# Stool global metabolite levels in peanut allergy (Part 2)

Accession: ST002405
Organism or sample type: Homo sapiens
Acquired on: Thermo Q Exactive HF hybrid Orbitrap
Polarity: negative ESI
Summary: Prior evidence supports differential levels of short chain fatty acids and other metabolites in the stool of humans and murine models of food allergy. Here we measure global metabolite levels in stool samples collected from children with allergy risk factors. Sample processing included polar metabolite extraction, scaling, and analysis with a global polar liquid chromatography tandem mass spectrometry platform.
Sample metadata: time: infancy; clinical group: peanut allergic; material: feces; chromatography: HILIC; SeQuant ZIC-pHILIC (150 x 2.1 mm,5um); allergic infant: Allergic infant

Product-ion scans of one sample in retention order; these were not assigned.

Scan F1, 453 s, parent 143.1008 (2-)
95.0492 (2137)
97.0650 (9096)
125.0600 (10000)
141.0549 (3127)

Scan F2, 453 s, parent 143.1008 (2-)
95.0491 (3176)
97.0649 (8950)
125.0600 (10000)
141.0549 (2998)

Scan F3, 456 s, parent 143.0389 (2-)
95.0495 (2923)
97.0650 (9638)
125.0600 (10000)
141.0555 (3297)

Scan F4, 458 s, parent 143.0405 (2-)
95.0491 (2881)
97.0650 (10000)
125.0600 (9950)
141.0552 (3215)

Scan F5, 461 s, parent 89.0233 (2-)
54.1223 (108)
58.9296 (95)
59.0126 (409)
67.4219 (106)
67.5916 (94)
70.4148 (129)
71.0127 (215)
73.3571 (93)
73.5586 (96)
73.6277 (88)
76.6009 (93)
76.8637 (108)
83.8036 (100)
83.8190 (114)
87.0076 (155)
89.0235 (10000)
96.6809 (108)
107.8734 (102)

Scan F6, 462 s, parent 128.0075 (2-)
82.0288 (10000)

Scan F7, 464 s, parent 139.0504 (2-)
80.0370 (3887)
93.0449 (231)
95.0605 (10000)
121.0399 (4360)
139.0506 (8457)

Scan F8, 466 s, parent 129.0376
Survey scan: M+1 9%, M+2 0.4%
83.0320 (160)
129.0382 (10000)

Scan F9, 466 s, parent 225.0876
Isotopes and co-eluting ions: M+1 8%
82.0288 (3457)
112.0395 (468)
114.0552 (306)
181.0980 (8994)
225.0883 (10000)

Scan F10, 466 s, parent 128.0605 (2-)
82.0289 (10000)

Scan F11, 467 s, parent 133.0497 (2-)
54.1256 (200)
55.1275 (148)
57.0335 (1886)
69.0334 (226)
76.8831 (215)
77.9418 (336)
83.9121 (239)
85.0284 (199)
86.3634 (217)
87.0442 (5854)
96.2214 (197)
107.8764 (241)
119.2281 (183)
133.0499 (10000)

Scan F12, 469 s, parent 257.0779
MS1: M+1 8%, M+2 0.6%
128.0346 (10000)

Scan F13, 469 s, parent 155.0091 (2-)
111.0191 (10000)
155.0095 (305)

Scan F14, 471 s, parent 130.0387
130.0389 (488)
130.0866 (10000)

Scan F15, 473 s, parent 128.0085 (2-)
82.0288 (10000)

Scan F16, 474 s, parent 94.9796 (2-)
76.9691 (10000)
80.0370 (341)
94.9797 (3997)

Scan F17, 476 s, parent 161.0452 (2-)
57.0334 (538)
59.0127 (933)
68.9972 (1530)
69.0337 (703)
71.0129 (1976)
73.0283 (458)
81.0337 (1865)
85.0284 (457)
87.0076 (222)
87.0440 (545)
93.0447 (380)
97.0285 (828)
99.0442 (792)
115.0395 (662)
117.0549 (879)
143.0344 (482)
155.4066 (209)
161.0452 (10000)

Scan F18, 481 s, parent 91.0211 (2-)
59.0128 (1565)
59.9662 (1149)
74.9898 (10000)
75.9608 (469)
91.0212 (1635)
93.0004 (7310)

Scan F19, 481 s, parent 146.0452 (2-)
67.4214 (326)
69.9782 (353)
70.0284 (1655)
72.0442 (424)
72.9885 (453)
74.0237 (10000)
79.6169 (350)
83.3206 (385)
84.0447 (3384)
96.2303 (399)
98.0234 (1948)
102.0180 (350)
104.0341 (631)
106.0070 (331)
107.8836 (509)
116.0346 (3579)
131.3053 (329)
146.0456 (3992)

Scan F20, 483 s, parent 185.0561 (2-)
70.0285 (224)
72.9919 (410)
96.0446 (851)
97.0394 (603)
113.0712 (1240)
114.0552 (921)
123.0551 (453)
141.0663 (10000)
141.1014 (206)
185.0569 (6143)

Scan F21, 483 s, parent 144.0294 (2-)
72.0442 (762)
77.9450 (206)
79.5140 (215)
82.0288 (10000)
87.0781 (213)
91.2745 (218)
126.0189 (6571)
144.0299 (314)

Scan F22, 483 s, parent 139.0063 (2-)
79.9563 (5234)
80.0370 (912)
80.9642 (989)
95.0606 (2605)
121.0400 (1187)
139.0064 (10000)

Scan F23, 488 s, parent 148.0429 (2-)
51.6391 (436)
57.9947 (494)
58.9319 (493)
83.4218 (730)
83.5069 (492)
83.5127 (573)
83.5665 (750)
87.5394 (588)
91.6418 (525)
96.0659 (536)
96.2119 (688)
100.0394 (3279)
107.8696 (845)
148.0428 (10000)
168.9577 (485)

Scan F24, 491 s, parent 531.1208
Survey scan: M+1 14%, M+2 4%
59.0128 (1281)
68.9972 (1099)
72.9922 (231)
73.0285 (1093)
87.0078 (2396)
101.0235 (999)
112.9871 (1447)
129.0187 (338)
161.0451 (447)
173.0089 (322)
205.0353 (552)
265.0570 (10000)

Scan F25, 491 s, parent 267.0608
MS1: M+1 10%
59.0128 (5522)
61.0170 (1312)
68.9971 (5542)
71.0012 (1315)
73.0284 (6221)
75.0324 (1510)
87.0077 (10000)
88.0111 (1475)
89.0120 (4475)
94.0289 (3235)
101.0235 (3657)
103.0277 (1624)
112.9871 (4551)
114.9915 (3062)
135.0306 (2426)
207.0405 (2308)
223.1089 (4419)
237.0882 (1738)

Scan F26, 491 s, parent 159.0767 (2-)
72.0443 (222)
87.0554 (548)
88.0394 (4358)
98.0603 (354)
115.0868 (2795)
159.0771 (10000)

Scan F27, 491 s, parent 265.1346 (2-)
59.0128 (4446)
68.9971 (4751)
71.0127 (383)
72.9921 (876)
73.0285 (5806)
75.0078 (313)
85.0287 (346)
87.0078 (10000)
91.0390 (542)
101.0235 (3708)
103.0029 (205)
112.9871 (5376)
129.0185 (1210)
161.0449 (1698)
173.0087 (797)
187.0244 (756)
205.0352 (1764)
223.0461 (259)

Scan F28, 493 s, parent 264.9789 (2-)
59.0128 (4290)
68.9972 (4485)
71.0128 (466)
72.9921 (898)
73.0285 (5400)
75.0078 (352)
85.0285 (363)
87.0078 (10000)
91.0390 (512)
101.0235 (3525)
112.9871 (5410)
129.0186 (1254)
161.0451 (1746)
173.0089 (818)
187.0245 (766)
205.0353 (1711)
223.0461 (307)

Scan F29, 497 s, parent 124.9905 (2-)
79.9563 (5464)
94.9799 (2888)
96.9919 (269)
106.9798 (836)
124.9906 (10000)

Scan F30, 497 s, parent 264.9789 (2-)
59.0128 (4282)
68.9972 (4485)
71.0128 (403)
72.9921 (870)
73.0285 (5767)
75.0078 (294)
85.0285 (400)
87.0078 (10000)
91.0391 (458)
101.0235 (3679)
103.0025 (207)
112.9871 (5576)
129.0186 (1384)
161.0450 (1674)
173.0088 (824)
187.0246 (834)
205.0352 (1761)
223.0456 (293)

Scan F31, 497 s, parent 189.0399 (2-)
74.0239 (271)
88.0395 (1249)
99.0078 (1454)
99.0553 (371)
101.0710 (560)
127.0756 (365)
129.0186 (10000)
129.0549 (1001)
145.0612 (6191)
174.0167 (2615)
189.0403 (5396)

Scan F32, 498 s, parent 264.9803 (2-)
59.0128 (4231)
68.9972 (4377)
71.0128 (421)
72.9921 (839)
73.0285 (5640)
75.0077 (317)
85.0286 (297)
87.0078 (10000)
91.0391 (602)
101.0235 (3606)
112.9871 (5156)
129.0185 (1189)
161.0450 (1570)
173.0085 (724)
187.0247 (742)
205.0353 (1583)
223.0458 (243)

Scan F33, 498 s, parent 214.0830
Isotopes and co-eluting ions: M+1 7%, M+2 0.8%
58.0284 (290)
83.0235 (313)
84.0075 (319)
97.0399 (453)
99.0186 (277)
111.0184 (221)
113.0348 (3113)
125.0349 (2375)
166.0613 (224)
184.0725 (10000)
196.0730 (788)
214.0819 (239)

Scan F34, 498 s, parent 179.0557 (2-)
59.0128 (393)
72.9920 (309)
73.0285 (261)
75.0077 (3948)
81.0337 (143)
87.0076 (233)
125.0235 (198)
143.0343 (432)
161.0450 (1232)
179.0558 (10000)

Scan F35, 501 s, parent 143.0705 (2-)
95.0486 (80)
97.0650 (285)
125.0599 (307)
141.0544 (118)
143.0707 (10000)

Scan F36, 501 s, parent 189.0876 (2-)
74.0237 (573)
88.0394 (2054)
97.0396 (298)
99.0078 (900)
99.0552 (352)
101.0711 (1190)
127.0505 (360)
127.0755 (297)
129.0186 (5317)
129.0546 (730)
145.0612 (10000)
174.0165 (1250)
189.0907 (1853)

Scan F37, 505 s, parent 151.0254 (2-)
83.0240 (247)
107.0487 (98)
108.0194 (1930)
109.0032 (215)
123.0445 (164)
126.0301 (143)
151.0256 (10000)

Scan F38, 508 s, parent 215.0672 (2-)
82.0288 (432)
109.0398 (276)
113.0348 (233)
114.0552 (1014)
127.0505 (5142)
171.0408 (10000)
171.0762 (1555)
185.0565 (349)
185.0757 (1103)
215.0686 (718)

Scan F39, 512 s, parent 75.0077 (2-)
54.1270 (52)
59.9660 (302)
70.1995 (86)
72.9921 (501)
73.0748 (57)
75.0078 (10000)
76.5442 (60)
79.9357 (51)
83.4335 (56)
93.0001 (259)

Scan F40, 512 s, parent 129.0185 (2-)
54.1273 (602)
57.0334 (2456)
70.6979 (522)
73.5180 (522)
76.7097 (524)
76.7614 (613)
80.1694 (677)
83.8121 (591)
85.0286 (10000)
85.9999 (528)
92.1369 (526)
96.2281 (652)
103.8094 (573)
107.8822 (696)
118.7554 (541)
121.7898 (555)
129.0180 (2170)
132.9447 (823)

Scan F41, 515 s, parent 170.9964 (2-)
59.0128 (347)
59.0238 (148)
79.9561 (177)
96.9591 (5649)
99.0187 (194)
99.0551 (192)
100.0395 (286)
109.0397 (165)
111.0191 (1501)
127.0505 (2209)
127.0755 (1848)
128.0457 (1014)
170.9964 (10000)

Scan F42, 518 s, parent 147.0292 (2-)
57.0333 (562)
72.9921 (2744)
73.0279 (539)
76.4271 (244)
83.5321 (230)
85.0285 (6343)
86.3666 (229)
91.6760 (202)
129.0185 (10000)
147.0283 (252)

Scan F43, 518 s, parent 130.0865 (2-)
79.5738 (58)
83.4031 (54)
87.1430 (55)
87.3792 (52)
107.8822 (54)
130.0866 (10000)
133.4483 (66)

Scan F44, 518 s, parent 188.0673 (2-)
58.0287 (1396)
103.0504 (1818)
126.0996 (245)
145.0612 (10000)

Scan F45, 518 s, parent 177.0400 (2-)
59.0127 (945)
71.0128 (1128)
72.9921 (2639)
73.0286 (1066)
75.0073 (301)
85.0285 (2725)
87.0078 (10000)
97.0282 (301)
103.0385 (351)
115.0392 (818)
147.0294 (862)
177.0400 (2145)

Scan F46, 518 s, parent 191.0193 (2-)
57.0335 (2018)
59.0126 (239)
67.0178 (796)
71.0129 (2134)
72.9916 (487)
73.0281 (409)
85.0285 (2249)
87.0075 (477)
99.0077 (1633)
111.0077 (210)
129.0186 (10000)
155.1017 (217)
173.0068 (595)
191.0199 (1334)

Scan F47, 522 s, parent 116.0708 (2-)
69.9971 (136)
70.0012 (148)
76.0726 (173)
76.2382 (146)
76.2519 (151)
79.6468 (180)
79.6792 (162)
83.2097 (145)
83.2524 (146)
83.3086 (191)
83.3138 (187)
83.3433 (184)
91.4382 (150)
95.9541 (148)
100.8128 (134)
116.0708 (10000)
117.5939 (149)
133.4312 (196)

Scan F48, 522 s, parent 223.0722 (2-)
59.0127 (1919)
74.0238 (5229)
104.0344 (3394)
116.0497 (4175)
131.0450 (1335)
142.0655 (1080)
161.0563 (1263)
171.0661 (1658)
177.0669 (2235)
180.0664 (3450)
183.0929 (3821)
186.0721 (2183)
193.0616 (10000)
208.0673 (9429)
208.5688 (1064)
211.0878 (1746)
223.0743 (4221)
268.1091 (1376)

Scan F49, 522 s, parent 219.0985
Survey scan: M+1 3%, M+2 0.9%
59.0128 (965)
68.9971 (341)
74.0238 (2791)
86.0237 (993)
87.0079 (640)
87.0555 (788)
92.0493 (252)
118.0504 (607)
131.0455 (10000)
132.0450 (976)
144.0449 (854)
157.0614 (410)
157.0764 (2935)
158.0607 (248)
175.0721 (4949)
219.0990 (4028)

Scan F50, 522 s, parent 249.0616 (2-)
87.0078 (10000)
171.0295 (1814)
189.0401 (3318)
249.0617 (2598)

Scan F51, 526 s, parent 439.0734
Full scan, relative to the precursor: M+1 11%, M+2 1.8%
59.0128 (2539)
68.9971 (2683)
71.0128 (257)
72.9921 (692)
73.0285 (1990)
75.0077 (333)
87.0078 (3662)
91.0389 (283)
101.0235 (1666)
112.9871 (2834)
129.0185 (637)
161.0450 (1227)
173.0087 (641)
187.0244 (667)
205.0352 (836)
223.0453 (300)
265.0570 (10000)
439.0737 (4429)

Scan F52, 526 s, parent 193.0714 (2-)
57.0334 (310)
59.0128 (1664)
71.0126 (433)
73.0283 (299)
75.0076 (386)
79.3004 (152)
82.9465 (143)
83.0126 (235)
85.0285 (1899)
87.0079 (178)
91.0300 (148)
95.0491 (187)
101.0232 (373)
105.0185 (714)
129.0187 (305)
131.0342 (1907)
175.0608 (5581)
193.0715 (10000)

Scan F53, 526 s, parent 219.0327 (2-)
59.0128 (2435)
68.9972 (876)
72.9920 (373)
73.0284 (247)
74.0237 (2551)
86.0237 (580)
87.0077 (1501)
87.0554 (691)
112.9870 (378)
118.0501 (716)
129.0186 (268)
131.0455 (10000)
132.0448 (597)
137.0160 (254)
144.0446 (470)
157.0612 (470)
157.0766 (1730)
175.0721 (4707)

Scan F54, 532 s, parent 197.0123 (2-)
79.9566 (263)
80.9642 (10000)
153.0916 (1109)
197.0124 (6118)

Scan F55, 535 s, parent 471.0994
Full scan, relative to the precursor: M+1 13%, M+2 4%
59.0128 (2343)
68.9970 (541)
72.9921 (1276)
73.0286 (750)
75.0077 (2554)
87.0078 (1794)
101.0236 (871)
103.0027 (1478)
112.9872 (4709)
130.9976 (269)
147.0289 (260)
177.0402 (2313)
187.0243 (299)
205.0353 (2059)
223.0460 (1304)
279.0735 (347)
297.0832 (265)
471.1004 (10000)

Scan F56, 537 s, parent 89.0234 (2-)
59.0127 (1002)
67.6754 (157)
70.3662 (155)
70.3847 (153)
70.5252 (157)
70.7003 (153)
71.0125 (560)
73.3858 (159)
73.4099 (175)
80.0480 (160)
80.0531 (194)
83.7304 (169)
83.7596 (207)
89.0234 (10000)
91.8873 (157)
91.9152 (166)
101.0643 (152)
106.6032 (162)

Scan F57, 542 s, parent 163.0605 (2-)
57.0335 (239)
59.0128 (323)
69.0335 (422)
71.0127 (294)
75.0075 (98)
81.0334 (137)
85.0285 (268)
99.0440 (144)
115.0390 (102)
117.0549 (2690)
127.0391 (130)
145.0499 (966)
161.0449 (128)
163.0607 (10000)
183.7523 (54)

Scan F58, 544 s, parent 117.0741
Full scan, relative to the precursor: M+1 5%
58.9402 (158)
70.0699 (110)
71.0490 (128)
73.0383 (143)
73.0812 (142)
79.9417 (132)
106.0905 (143)
117.0744 (10000)

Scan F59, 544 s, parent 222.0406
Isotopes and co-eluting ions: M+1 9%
91.0175 (204)
107.0359 (348)
108.0442 (564)
132.0441 (486)
134.0241 (840)
134.0600 (472)
150.0554 (5195)
159.0318 (1741)
160.0398 (7300)
162.0192 (10000)
176.0338 (506)
178.0509 (890)
222.0408 (2274)

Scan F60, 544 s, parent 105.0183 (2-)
58.9415 (128)
59.0128 (1058)
64.4223 (128)
72.9921 (3162)
74.1381 (112)
75.0078 (2559)
77.8473 (117)
77.9523 (149)
79.5831 (146)
79.7268 (123)
80.9350 (115)
83.2385 (136)
83.3693 (132)
83.3755 (142)
86.3742 (136)
105.0184 (10000)
107.8878 (119)
121.7965 (152)

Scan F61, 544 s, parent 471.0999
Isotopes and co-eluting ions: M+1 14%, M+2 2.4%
59.0128 (2416)
68.9970 (347)
72.9921 (1459)
73.0285 (716)
75.0078 (2925)
87.0077 (1754)
101.0234 (962)
103.0028 (1385)
112.9871 (4595)
129.0182 (305)
130.9978 (311)
147.0293 (309)
177.0401 (2196)
205.0355 (2137)
223.0460 (1427)
279.0728 (313)
297.0833 (351)
471.1001 (10000)

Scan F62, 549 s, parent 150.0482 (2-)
58.0369 (125)
59.0128 (1985)
60.0162 (1614)
71.0126 (150)
76.0136 (119)
79.4313 (108)
83.0125 (108)
83.0737 (119)
83.0788 (165)
84.0161 (161)
85.0282 (137)
86.0319 (635)
86.9840 (109)
107.2916 (104)
108.0440 (174)
132.0376 (3481)
133.0151 (566)
150.0483 (10000)

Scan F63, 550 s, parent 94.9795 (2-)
76.9691 (10000)
94.9797 (3989)

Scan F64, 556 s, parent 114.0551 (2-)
56.0458 (53)
58.9354 (81)
60.2420 (58)
64.4146 (62)
66.0338 (59)
70.5534 (54)
70.5670 (61)
70.6957 (57)
73.5988 (59)
76.7592 (64)
76.8101 (91)
77.7761 (61)
80.2844 (66)
86.3639 (79)
96.2259 (78)
101.7740 (54)
107.8802 (78)
114.0552 (10000)

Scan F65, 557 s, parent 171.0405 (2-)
72.9921 (1019)
82.0284 (550)
96.0442 (246)
97.0393 (511)
109.0397 (1257)
114.0551 (2705)
127.0506 (10000)
127.0862 (414)
153.0295 (378)
171.0409 (6001)

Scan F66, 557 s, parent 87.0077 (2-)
51.0744 (600)
66.8255 (632)
72.7896 (609)
72.9269 (724)
77.9497 (1182)
79.6045 (810)
79.6098 (1020)
83.2088 (832)
83.2630 (918)
83.2683 (984)
83.2748 (691)
87.0077 (10000)
90.8004 (766)
93.8427 (679)

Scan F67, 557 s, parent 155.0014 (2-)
76.7592 (84)
79.9563 (3232)
80.9639 (197)
83.8937 (71)
83.9527 (69)
92.1392 (65)
94.9799 (2561)
132.9815 (77)
136.9907 (324)
155.0014 (10000)

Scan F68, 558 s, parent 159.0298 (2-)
81.0335 (836)
83.0492 (7410)
85.0648 (1187)
95.0491 (1504)
113.0599 (10000)
121.0288 (840)
141.0547 (590)
157.0500 (5728)

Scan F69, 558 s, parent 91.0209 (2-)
59.0128 (1068)
59.9662 (1053)
74.9897 (10000)
75.9610 (388)
91.0211 (1678)
93.0003 (6704)

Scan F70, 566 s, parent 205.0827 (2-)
72.9919 (312)
74.0237 (1923)
81.0333 (313)
87.0556 (704)
99.0076 (346)
104.0342 (676)
125.0237 (1731)
131.0454 (10000)
143.0339 (212)
143.0456 (555)
161.0563 (7407)
175.0720 (490)
205.0830 (4563)

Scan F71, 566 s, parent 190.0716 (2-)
74.0235 (417)
102.0551 (3945)
118.0501 (604)
127.0759 (395)
128.0343 (268)
128.0710 (692)
130.0504 (542)
146.0452 (10000)
146.0805 (304)
172.0704 (851)
190.0714 (5425)

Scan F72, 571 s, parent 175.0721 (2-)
58.0285 (209)
74.0238 (3308)
76.9940 (201)
85.0648 (1139)
87.0554 (1022)
88.0394 (1035)
101.0709 (1069)
107.8762 (201)
113.0234 (556)
113.0599 (1407)
113.0711 (1152)
115.0392 (3230)
131.0455 (10000)
131.0700 (241)
133.3608 (244)
145.0612 (8774)
157.0495 (510)
175.0722 (3774)

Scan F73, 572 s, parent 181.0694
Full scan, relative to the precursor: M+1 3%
59.0127 (384)
66.0339 (375)
72.0081 (739)
73.0112 (247)
73.0284 (103)
93.0336 (479)
94.0371 (694)
119.0490 (308)
120.0528 (1547)
137.0229 (208)
137.0602 (586)
137.0902 (284)
163.0388 (189)
164.0430 (4146)
181.0699 (10000)

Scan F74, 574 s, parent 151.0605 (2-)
55.0178 (244)
59.0128 (6455)
71.0128 (8438)
73.0284 (1301)
77.0953 (196)
80.5593 (202)
83.0125 (242)
85.0282 (716)
87.0075 (235)
89.0235 (5278)
101.0235 (5039)
107.0494 (406)
113.0231 (594)
119.0334 (536)
131.0334 (562)
133.0491 (524)
133.3858 (185)
151.0607 (10000)
